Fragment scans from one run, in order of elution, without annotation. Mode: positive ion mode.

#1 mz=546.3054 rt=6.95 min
m/z 70.0672,1.000 71.0705,0.044 72.0828,0.166 84.0830,0.129 86.0986,0.095 110.0738,0.045 120.0834,0.062 129.1049,0.117 136.0784,0.073 147.0793,0.235 147.1157,0.059 183.1529,0.096 211.1483,0.107 217.1378,0.060 227.1070,0.061 229.1591,0.066 244.1338,0.711 244.1695,0.160 245.1361,0.079.

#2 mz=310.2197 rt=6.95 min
m/z 56.0516,0.337 61.0128,0.127 70.0675,1.000 72.0831,0.171 84.0469,0.070 84.0833,0.171 86.0990,0.192 104.0557,0.575 110.0742,0.058 116.0736,0.066 120.0838,0.083 129.1054,0.174 130.0894,0.053 136.0790,0.044 147.1163,0.112 183.1536,0.080 211.1490,0.125 217.1386,0.125 226.1602,0.078 229.1599,0.193 244.1348,0.485 244.1711,0.381 245.1189,0.059 245.1356,0.081 245.1748,0.046.

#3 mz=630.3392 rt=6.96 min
m/z 70.0675,0.981 72.0832,0.130 84.0833,0.069 86.0990,0.096 110.0742,0.041 120.0839,0.082 129.1055,0.097 130.0531,0.065 136.0790,0.107 147.0799,0.300 169.1376,0.061 183.1536,0.112 197.1332,0.049 211.1491,0.119 217.1386,0.041 227.1079,0.107 229.1600,0.085 244.1348,1.000 244.1704,0.069 245.1188,0.069 245.1376,0.118 428.2238,0.041 630.3384,0.111.

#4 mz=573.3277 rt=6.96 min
m/z 70.0673,1.000 71.0706,0.040 72.0829,0.171 84.0831,0.105 86.0987,0.123 110.0739,0.062 120.0835,0.083 129.1051,0.115 130.0527,0.049 136.0786,0.119 147.0795,0.287 169.1371,0.056 183.1531,0.125 197.1326,0.047 211.1485,0.130 217.1380,0.042 227.1073,0.083 229.1593,0.089 244.1340,0.878 244.1695,0.072 245.1181,0.062 245.1366,0.094 553.3446,0.045.

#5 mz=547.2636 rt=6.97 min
m/z 70.0673,1.000 71.0706,0.043 72.0829,0.131 84.0831,0.134 86.0988,0.084 110.0739,0.051 120.0836,0.070 129.1051,0.121 136.0786,0.077 147.0795,0.156 147.1159,0.061 183.1532,0.059 211.1486,0.052 217.1380,0.052 229.1593,0.056 244.1341,0.394 244.1701,0.147 245.1362,0.045.

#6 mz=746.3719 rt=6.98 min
m/z 70.0675,1.000 71.0708,0.042 72.0831,0.064 84.0833,0.079 86.0990,0.100 110.0742,0.056 120.0839,0.120 129.1055,0.090 136.0790,0.067 167.0856,0.062 183.1536,0.075 185.0966,0.060 203.1075,0.090 211.1492,0.059 217.0871,0.063 217.1234,0.063 217.1388,0.084 226.1238,0.069 244.1348,0.133 244.1712,0.118 245.1189,0.054 312.1989,0.049 411.1965,0.043 428.2237,0.113 437.2131,0.071.

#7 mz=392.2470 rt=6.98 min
m/z 56.0514,0.052 70.0673,1.000 71.0706,0.045 72.0829,0.205 84.0467,0.075 84.0831,0.178 86.0987,0.227 104.0554,0.067 110.0739,0.126 116.0733,0.071 120.0835,0.089 129.1051,0.162 136.0786,0.076 147.0795,0.057 147.1158,0.051 183.1531,0.062 211.1485,0.066 217.1381,0.068 226.1595,0.042 229.1593,0.203 244.1341,0.369 244.1701,0.178 245.1182,0.073 245.1353,0.053.

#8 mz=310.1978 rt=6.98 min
m/z 56.0516,0.429 61.0129,0.173 70.0675,1.000 72.0832,0.138 84.0470,0.047 84.0833,0.224 86.0990,0.180 104.0557,0.766 110.0742,0.062 116.0736,0.073 120.0839,0.103 129.1055,0.205 130.0895,0.062 136.0790,0.050 147.1163,0.145 183.1536,0.043 211.1491,0.055 217.1387,0.145 226.1604,0.101 229.1600,0.237 244.1350,0.220 244.1713,0.475 245.1189,0.077 245.1346,0.082 245.1749,0.050.

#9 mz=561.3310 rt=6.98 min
m/z 70.0673,1.000 71.0706,0.047 72.0829,0.107 84.0831,0.148 86.0987,0.093 110.0739,0.056 120.0835,0.090 129.1051,0.141 136.0786,0.114 147.0795,0.124 147.1158,0.078 183.1531,0.060 211.1485,0.055 217.1381,0.076 226.1596,0.046 227.1073,0.041 229.1593,0.096 244.1342,0.382 244.1702,0.209 245.1182,0.064 245.1356,0.050.

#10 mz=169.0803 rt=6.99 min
m/z 56.0514,0.766 61.0126,0.074 70.0672,0.700 72.0829,0.153 84.0467,0.067 84.0831,0.115 86.0987,0.312 98.9778,1.000 101.0108,0.047 104.0553,0.583 116.0732,0.074 116.9885,0.052 120.0834,0.053 129.1050,0.061 132.9610,0.088 149.0264,0.058 158.9997,0.049 169.0794,0.064.

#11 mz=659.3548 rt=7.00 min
m/z 70.0674,1.000 71.0707,0.045 72.0830,0.073 84.0832,0.120 86.0989,0.096 104.0555,0.058 110.0740,0.059 120.0837,0.155 127.0896,0.064 129.1053,0.153 136.0788,0.200 147.0797,0.164 147.1160,0.042 155.0849,0.065 169.1373,0.043 181.1012,0.054 183.1533,0.054 185.0962,0.042 217.1384,0.070 226.1235,0.040 227.1076,0.066 229.1596,0.071 244.1344,0.461 244.1705,0.127 245.1364,0.061 286.1821,0.042 428.2228,0.047 437.2123,0.048 630.3369,0.046.

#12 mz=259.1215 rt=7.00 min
m/z 56.0513,0.576 61.0126,0.151 70.0672,1.000 71.0705,0.046 72.0828,0.178 84.0466,0.073 84.0830,0.254 86.0986,0.230 104.0552,0.893 106.0513,0.049 110.0737,0.056 116.0731,0.106 120.0833,0.111 129.1049,0.200 130.0889,0.051 136.0784,0.053 147.1157,0.118 181.1007,0.045 217.1377,0.105 226.1593,0.075 229.1589,0.186 244.1340,0.091 244.1700,0.365 245.1177,0.056 245.1330,0.063.

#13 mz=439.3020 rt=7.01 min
m/z 70.0673,1.000 71.0706,0.046 72.0829,0.175 84.0467,0.067 84.0831,0.198 86.0987,0.198 110.0739,0.124 116.0733,0.052 120.0835,0.092 129.1051,0.196 136.0786,0.088 147.0795,0.058 147.1159,0.093 183.1532,0.061 211.1485,0.051 217.1381,0.087 226.1597,0.071 229.1593,0.159 244.1343,0.247 244.1703,0.340 245.1183,0.094 245.1346,0.046.

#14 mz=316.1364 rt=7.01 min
m/z 56.0514,0.440 61.0126,0.158 70.0672,1.000 71.0705,0.044 72.0828,0.134 84.0467,0.053 84.0830,0.238 86.0987,0.172 104.0553,0.455 110.0738,0.061 116.0732,0.059 120.0834,0.086 129.1050,0.168 130.0890,0.053 147.1158,0.096 217.1378,0.073 226.1593,0.048 229.1590,0.133 244.1340,0.073 244.1700,0.220 245.1179,0.042.

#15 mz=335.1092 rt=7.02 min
m/z 56.0514,0.373 61.0126,0.150 70.0672,1.000 71.0705,0.045 72.0828,0.135 84.0467,0.049 84.0830,0.233 86.0987,0.161 104.0553,0.371 110.0738,0.057 116.0732,0.051 120.0834,0.076 129.1050,0.163 130.0890,0.053 147.1158,0.096 217.1378,0.079 226.1593,0.050 229.1591,0.150 244.1340,0.089 244.1700,0.224 245.1179,0.055.

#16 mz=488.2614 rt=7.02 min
m/z 70.0675,1.000 71.0708,0.044 72.0831,0.143 84.0469,0.052 84.0833,0.164 86.0990,0.152 110.0742,0.108 116.0736,0.046 120.0838,0.085 129.1054,0.191 136.0789,0.092 147.0799,0.068 147.1163,0.097 183.1535,0.065 211.1490,0.059 217.1386,0.109 226.1602,0.078 229.1599,0.151 244.1349,0.282 244.1711,0.384 245.1187,0.120 245.1354,0.052 245.1747,0.043.

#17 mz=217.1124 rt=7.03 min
m/z 56.0514,0.534 61.0127,0.093 70.0673,1.000 71.0706,0.043 72.0829,0.144 84.0467,0.047 84.0831,0.162 86.0987,0.367 98.0625,0.055 98.9779,0.175 104.0554,0.707 116.0733,0.083 120.0835,0.077 129.1051,0.121 132.9611,0.055 138.1306,0.058 147.1159,0.061 181.1010,0.080 183.1531,0.137 211.1484,0.856 212.1520,0.089.

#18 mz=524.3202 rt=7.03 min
m/z 70.0673,1.000 71.0706,0.045 72.0829,0.115 84.0467,0.041 84.0831,0.173 86.0988,0.114 110.0739,0.082 120.0836,0.088 129.1051,0.177 136.0786,0.085 147.0796,0.049 147.1159,0.100 183.1532,0.047 217.1380,0.100 226.1597,0.066 229.1594,0.093 244.1344,0.179 244.1704,0.322 245.1182,0.087 245.1343,0.041 488.2955,0.053.

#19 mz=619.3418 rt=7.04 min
m/z 70.0674,1.000 71.0707,0.041 72.0830,0.082 84.0832,0.130 86.0989,0.123 104.0556,0.061 110.0741,0.067 120.0837,0.114 129.1053,0.143 136.0788,0.118 147.0798,0.110 183.1534,0.083 203.1072,0.049 211.1489,0.064 217.1232,0.054 217.1384,0.076 226.1600,0.044 227.1077,0.041 229.1597,0.096 244.1346,0.366 244.1707,0.154 245.1185,0.126 245.1364,0.044 428.2230,0.050.

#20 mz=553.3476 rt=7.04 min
m/z 70.0674,1.000 71.0707,0.041 72.0830,0.081 84.0832,0.167 86.0989,0.090 110.0741,0.058 120.0837,0.089 129.1053,0.165 130.0893,0.044 136.0788,0.068 147.0797,0.046 147.1161,0.104 183.1534,0.044 217.1383,0.110 226.1599,0.068 229.1597,0.080 244.1347,0.163 244.1708,0.360 245.1185,0.087 245.1343,0.042 488.2966,0.050.

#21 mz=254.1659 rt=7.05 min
m/z 56.0514,0.508 61.0126,0.136 70.0672,0.842 71.0706,0.043 72.0829,0.141 84.0467,0.049 84.0830,0.209 86.0987,0.200 104.0553,1.000 105.0585,0.043 106.0513,0.053 110.0738,0.045 116.0732,0.097 120.0834,0.102 129.1050,0.190 130.0890,0.049 136.0785,0.052 147.1157,0.121 181.1008,0.044 217.1378,0.115 226.1594,0.082 229.1591,0.214 244.1343,0.073 244.1702,0.417 245.1180,0.073 245.1332,0.079 245.1734,0.049.

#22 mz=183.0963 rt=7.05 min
m/z 56.0514,0.782 61.0126,0.097 70.0673,0.882 72.0829,0.180 84.0467,0.050 84.0831,0.137 85.0307,0.120 86.0987,0.387 98.9778,1.000 104.0553,0.845 106.0514,0.047 116.0733,0.098 116.9886,0.092 120.0835,0.081 129.1051,0.101 132.9611,0.125 147.1158,0.042 149.0265,0.053 158.9998,0.068 163.0215,0.043 169.0795,0.088 173.9646,0.052 181.1009,0.088.

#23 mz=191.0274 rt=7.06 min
m/z 56.0514,0.772 61.0126,0.100 70.0672,1.000 71.0706,0.046 72.0829,0.176 84.0467,0.055 84.0830,0.152 85.0307,0.100 86.0987,0.441 98.0625,0.049 98.9778,0.777 104.0553,0.818 106.0514,0.044 116.0732,0.097 116.9885,0.065 120.0834,0.084 129.1050,0.105 132.9610,0.111 138.1306,0.044 147.1158,0.045 169.0795,0.090 173.9646,0.043 181.1008,0.084 183.0955,0.042 183.1529,0.137.

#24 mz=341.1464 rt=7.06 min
m/z 56.0514,0.365 61.0126,0.144 70.0672,1.000 71.0705,0.044 72.0828,0.127 84.0467,0.049 84.0830,0.233 86.0987,0.150 104.0553,0.336 110.0738,0.059 116.0732,0.053 120.0834,0.077 129.1050,0.146 130.0890,0.049 147.1157,0.078 217.1376,0.057 229.1590,0.112 244.1340,0.049 244.1700,0.175 245.1177,0.042.

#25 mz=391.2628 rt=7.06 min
m/z 56.0515,0.055 70.0673,1.000 71.0706,0.044 72.0829,0.170 84.0467,0.067 84.0831,0.180 86.0988,0.216 98.9779,0.044 104.0554,0.087 110.0739,0.123 116.0733,0.077 120.0836,0.085 129.1051,0.159 136.0786,0.060 147.0796,0.047 147.1159,0.050 183.1532,0.052 217.1381,0.069 226.1596,0.041 229.1594,0.217 244.1342,0.119 244.1704,0.175 245.1181,0.098.

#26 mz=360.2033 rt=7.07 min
m/z 56.0515,0.235 61.0128,0.107 70.0674,1.000 71.0707,0.044 72.0830,0.140 84.0468,0.053 84.0832,0.211 86.0989,0.187 104.0555,0.281 110.0741,0.087 116.0735,0.069 120.0837,0.090 129.1053,0.177 130.0893,0.047 136.0788,0.044 147.1161,0.082 183.1534,0.046 217.1384,0.090 226.1600,0.059 229.1597,0.220 244.1346,0.115 244.1708,0.245 245.1185,0.098 245.1341,0.045.

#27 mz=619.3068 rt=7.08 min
m/z 70.0674,1.000 71.0707,0.045 72.0830,0.078 84.0468,0.041 84.0832,0.131 86.0988,0.129 104.0555,0.058 110.0740,0.069 120.0837,0.111 129.1052,0.142 136.0788,0.110 147.0797,0.080 147.1160,0.041 183.1533,0.085 203.1071,0.054 211.1487,0.068 217.1231,0.057 217.1383,0.079 226.1599,0.047 229.1596,0.095 233.1334,0.040 244.1345,0.274 244.1707,0.162 245.1184,0.139 428.2227,0.050.

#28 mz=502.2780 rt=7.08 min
m/z 70.0673,1.000 71.0706,0.044 72.0829,0.123 84.0467,0.056 84.0831,0.177 86.0987,0.147 110.0739,0.096 116.0733,0.041 120.0835,0.079 129.1051,0.180 136.0786,0.071 147.0795,0.044 147.1159,0.096 183.1531,0.059 211.1485,0.041 217.1380,0.094 226.1597,0.066 229.1593,0.117 244.1343,0.115 244.1704,0.315 245.1181,0.089 488.2955,0.060.

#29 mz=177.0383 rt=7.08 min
m/z 56.0514,0.550 61.0127,0.066 70.0673,0.730 72.0829,0.150 84.0468,0.043 84.0831,0.096 85.0308,0.040 86.0988,0.335 98.9779,1.000 101.0109,0.050 104.0554,0.577 116.0733,0.085 116.9886,0.084 120.0835,0.064 129.1051,0.080 132.9612,0.120 149.0266,0.078 158.9999,0.065 169.0796,0.079 173.9647,0.051.

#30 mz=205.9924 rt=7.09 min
m/z 56.0514,0.537 61.0126,0.081 70.0672,1.000 71.0705,0.043 72.0828,0.157 84.0467,0.044 84.0830,0.139 86.0987,0.397 98.0625,0.051 98.9778,0.271 104.0553,0.714 116.0732,0.093 120.0834,0.078 129.1050,0.110 132.9610,0.078 136.0785,0.042 138.1305,0.057 147.1157,0.048 181.1008,0.063 183.0954,0.049 183.1529,0.130.

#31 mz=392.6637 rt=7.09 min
m/z 56.0515,0.048 70.0673,1.000 71.0707,0.042 72.0830,0.176 84.0468,0.070 84.0831,0.187 86.0988,0.223 104.0555,0.067 110.0740,0.113 116.0734,0.074 120.0836,0.082 129.1052,0.146 136.0787,0.052 147.0796,0.056 183.1532,0.043 217.1381,0.043 229.1594,0.150 244.1343,0.078 244.1705,0.116 245.1181,0.081.

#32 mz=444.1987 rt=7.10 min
m/z 70.0673,1.000 71.0706,0.043 72.0829,0.162 84.0467,0.070 84.0831,0.197 86.0987,0.200 101.0735,0.045 110.0739,0.120 116.0733,0.057 120.0835,0.083 129.1051,0.173 136.0786,0.065 147.0795,0.065 147.1159,0.069 183.1532,0.059 211.1486,0.044 217.1380,0.068 226.1597,0.056 229.1594,0.142 244.1343,0.106 244.1704,0.260 245.1182,0.118.

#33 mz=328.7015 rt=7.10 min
m/z 56.0514,0.308 61.0126,0.123 70.0672,1.000 71.0705,0.045 72.0828,0.147 84.0466,0.056 84.0830,0.219 86.0986,0.191 104.0553,0.390 110.0737,0.071 116.0732,0.077 120.0834,0.087 129.1049,0.176 130.0889,0.049 136.0784,0.040 147.0794,0.058 147.1157,0.091 217.1377,0.079 226.1593,0.050 229.1590,0.173 244.1340,0.072 244.1700,0.210 245.1178,0.091.

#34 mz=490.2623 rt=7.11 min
m/z 70.0673,1.000 71.0706,0.043 72.0829,0.138 84.0467,0.072 84.0831,0.171 86.0988,0.173 101.0735,0.043 110.0739,0.113 116.0734,0.051 120.0836,0.086 129.1051,0.179 136.0787,0.078 147.0796,0.054 147.1160,0.068 183.1532,0.060 211.1486,0.046 217.1229,0.042 217.1381,0.072 226.1597,0.054 229.1594,0.119 244.1344,0.100 244.1705,0.254 245.1182,0.128 488.2957,0.054.

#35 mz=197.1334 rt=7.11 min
m/z 56.0514,0.517 61.0126,0.075 70.0672,1.000 71.0706,0.042 72.0829,0.173 84.0466,0.047 84.0830,0.112 86.0987,0.399 98.0625,0.045 98.9778,0.529 104.0553,0.549 116.0732,0.097 116.9885,0.058 120.0834,0.074 129.1049,0.075 132.9610,0.087 147.0793,0.044 169.0794,0.054 181.1007,0.050 183.0953,0.049 183.1528,0.103.

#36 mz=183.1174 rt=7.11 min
m/z 56.0514,0.507 61.0126,0.070 70.0672,0.860 72.0828,0.170 84.0466,0.044 84.0830,0.104 86.0987,0.403 98.0625,0.041 98.9777,1.000 104.0552,0.689 116.0731,0.109 116.9885,0.125 120.0833,0.075 129.1049,0.075 132.9610,0.115 149.0263,0.043 158.9996,0.055 169.0794,0.060 181.1006,0.057.

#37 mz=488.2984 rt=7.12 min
m/z 70.0675,1.000 71.0708,0.042 72.0831,0.142 84.0469,0.064 84.0833,0.169 86.0990,0.183 101.0737,0.048 104.0556,0.041 110.0742,0.125 116.0736,0.061 120.0838,0.091 129.1054,0.183 136.0789,0.086 147.0799,0.052 147.1163,0.066 183.1536,0.083 203.1074,0.044 211.1490,0.072 217.1233,0.070 217.1386,0.085 226.1603,0.068 229.1600,0.181 233.1338,0.050 244.1349,0.141 244.1711,0.313 245.1188,0.201 245.1343,0.046 261.1293,0.043 428.2234,0.053 488.2975,0.088.

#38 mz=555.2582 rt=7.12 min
m/z 70.0673,1.000 71.0706,0.047 72.0829,0.090 84.0831,0.170 86.0988,0.122 110.0740,0.072 120.0836,0.089 129.1052,0.146 136.0787,0.086 147.1160,0.063 183.1532,0.059 211.1486,0.046 217.1228,0.051 217.1381,0.065 226.1597,0.046 229.1595,0.085 244.1344,0.090 244.1706,0.191 245.1182,0.132.

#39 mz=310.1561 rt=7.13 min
m/z 56.0516,0.324 61.0128,0.120 70.0675,1.000 72.0831,0.167 84.0469,0.055 84.0833,0.220 86.0990,0.242 104.0557,0.554 110.0741,0.072 116.0736,0.120 120.0838,0.120 129.1054,0.209 130.0894,0.047 136.0789,0.076 147.0799,0.060 147.1163,0.106 183.1535,0.044 211.1490,0.049 217.1233,0.043 217.1386,0.114 226.1602,0.079 229.1599,0.261 244.1349,0.134 244.1711,0.344 245.1188,0.134 245.1343,0.071 245.1746,0.042.

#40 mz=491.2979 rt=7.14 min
m/z 70.0674,1.000 71.0707,0.041 72.0830,0.143 84.0468,0.061 84.0832,0.158 86.0989,0.172 101.0736,0.042 110.0741,0.116 116.0735,0.053 120.0837,0.075 129.1053,0.156 136.0788,0.073 147.1161,0.050 183.1534,0.054 211.1488,0.040 217.1230,0.046 217.1383,0.046 229.1596,0.096 244.1345,0.082 244.1707,0.164 245.1186,0.121.

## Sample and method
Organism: Buttiauxella noackiae
Acquired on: Q Exactive
Preparation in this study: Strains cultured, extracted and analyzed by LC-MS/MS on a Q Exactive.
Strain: NSW 11
Project: Tiny Earth JGI strains Batch 1
Tags: Tiny Earth, JGI, Antibiotic Discovery
